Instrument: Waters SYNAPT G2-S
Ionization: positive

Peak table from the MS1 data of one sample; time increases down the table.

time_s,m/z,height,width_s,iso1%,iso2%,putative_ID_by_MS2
407,359.182,5.7e3,16,25,-,
407,495.220,5.4e3,25,-,-,
407,358.281,5.2e3,24,-,-,
407,301.180,5.2e3,20,-,-,
407,382.258,4.7e3,32,-,-,
407,453.172,4.4e3,12,-,-,
407,487.229,3.5e3,24,-,-,
407,386.289,2.7e3,32,-,-,
407,589.295,2.7e3,29,-,-,
412,441.208,6.0e3,20,-,-,
412,648.335,4.9e3,37,-,-,
412,275.125,3.4e3,32,-,-,
412,283.241,2.8e3,24,-,-,
416,415.193,1.5e5,13,-,-,
416,467.151,1.1e5,12,-,-,
416,328.248,4.2e4,17,17,-,
416,369.151,2.5e4,33,-,-,
416,239.162,1.3e4,20,-,-,
416,261.109,1.1e4,17,14,-,
416,533.233,1.1e4,17,-,-,
416,340.248,1.0e4,17,-,-,
416,317.250,9.7e3,29,-,-,
416,437.174,8.1e3,17,21,-,
416,485.233,6.0e3,25,-,-,
416,651.369,3.5e3,24,30,-,
416,172.976,3.3e3,20,-,-,
416,243.210,2.5e3,17,-,-,
420,255.210,2.5e4,17,-,-,
420,414.299,2.0e4,20,27,-,
420,489.244,1.6e4,17,29,-,
420,393.151,6.7e3,17,19,-,
420,251.163,3.0e3,20,-,-,
420,233.153,2.3e3,22,-,-,
424,533.270,2.1e4,25,-,-,
429,342.263,3.0e4,15,-,-,
429,250.177,2.8e3,12,-,-,
429,289.177,2.3e3,24,-,-,
432,470.285,2.4e4,25,-,-,
432,437.214,5.5e3,17,-,-,
432,591.311,4.6e3,17,-,-,
432,339.178,4.1e3,20,-,-,
432,288.289,2.9e3,12,-,-,
432,523.286,2.6e3,25,-,-,
440,355.262,2.0e4,16,-,-,
440,373.273,5.5e3,25,-,-,
440,465.207,5.2e3,16,9,-,
440,395.166,4.3e3,12,-,-,
449,416.314,3.3e4,13,-,-,
457,350.253,2.7e3,23,-,-,
460,242.284,7.4e3,16,-,-,
464,139.988,2.7e3,165,-,-,
469,258.279,3.5e3,15,-,-,
472,268.263,1.5e4,23,-,-,
480,307.187,4.8e3,16,-,-,
485,359.240,2.1e4,12,21,-,
488,332.330,2.0e4,16,-,-,
488,320.255,4.4e3,20,-,-,
492,241.178,5.3e3,25,-,-,
505,235.169,7.3e3,16,-,-,C15H23O2+
513,365.136,9.8e4,12,18,-,
516,335.219,5.4e3,16,-,-,
516,269.209,5.1e3,20,-,-,
516,421.231,4.8e3,12,-,-,C18H39NaO7P+
520,335.125,1.6e5,12,17,-,
520,351.099,2.2e4,15,-,-,
520,361.234,9.4e3,23,-,-,
520,279.193,3.2e3,20,22,-,
525,301.141,7.9e4,13,-,-,
525,149.023,2.3e3,16,-,-,
536,355.245,4.2e3,32,-,-,
541,331.223,1.9e4,12,-,-,
541,375.249,1.2e4,12,-,-,
541,313.213,1.2e4,15,17,-,
541,463.301,1.1e4,15,-,-,
541,419.275,9.4e3,12,-,-,
541,507.326,8.8e3,15,-,-,
548,309.203,6.8e3,32,-,-,
553,297.239,2.1e4,13,16,-,
556,473.343,1.7e4,16,-,-,
556,429.317,1.0e4,16,-,-,
556,341.265,8.2e3,16,21,-,
556,385.291,6.3e3,20,20,-,
564,158.964,2.9e3,175,-,-,
569,311.255,5.9e4,15,17,2,
569,355.281,1.6e4,20,22,-,
569,170.096,6.1e3,142,-,-,
569,184.889,3.7e3,76,-,-,
569,215.125,3.3e3,258,-,-,
573,337.234,2.5e4,12,-,-,
573,273.167,2.5e3,258,-,-,
576,226.951,4.5e3,183,-,-,
576,399.307,4.1e3,31,-,-,
576,443.333,2.4e3,28,-,-,
584,325.271,1.6e4,12,19,-,
589,369.296,4.0e3,20,26,-,
592,457.349,7.5e3,16,-,-,
592,501.374,7.5e3,20,-,-,
592,413.323,5.7e3,16,-,-,
597,173.078,1.1e4,261,-,-,
601,301.211,7.6e3,20,-,-,
604,550.627,3.3e3,15,-,-,
636,393.296,1.9e4,13,-,-,
636,413.265,1.7e4,16,32,-,
636,311.125,2.3e3,20,-,-,
667,441.296,5.9e3,24,26,5,
680,217.105,6.2e3,258,-,-,
735,610.182,6.1e3,15,56,40,
755,684.200,2.4e3,20,66,60,
770,685.432,4.7e3,15,43,-,
791,124.087,1.1e4,250,-,-,
794,229.141,4.3e3,258,-,-,
794,216.923,4.1e3,20,-,-,
798,230.141,4.0e3,20,-,-,
798,194.118,3.8e3,15,-,-,
806,101.950,4.8e3,16,-,-,
806,130.958,4.4e3,12,-,-,
806,118.086,2.7e3,52,-,-,
811,131.930,4.0e3,13,-,-,
822,113.964,1.5e4,41,-,-,
834,137.988,9.9e3,47,7,-,
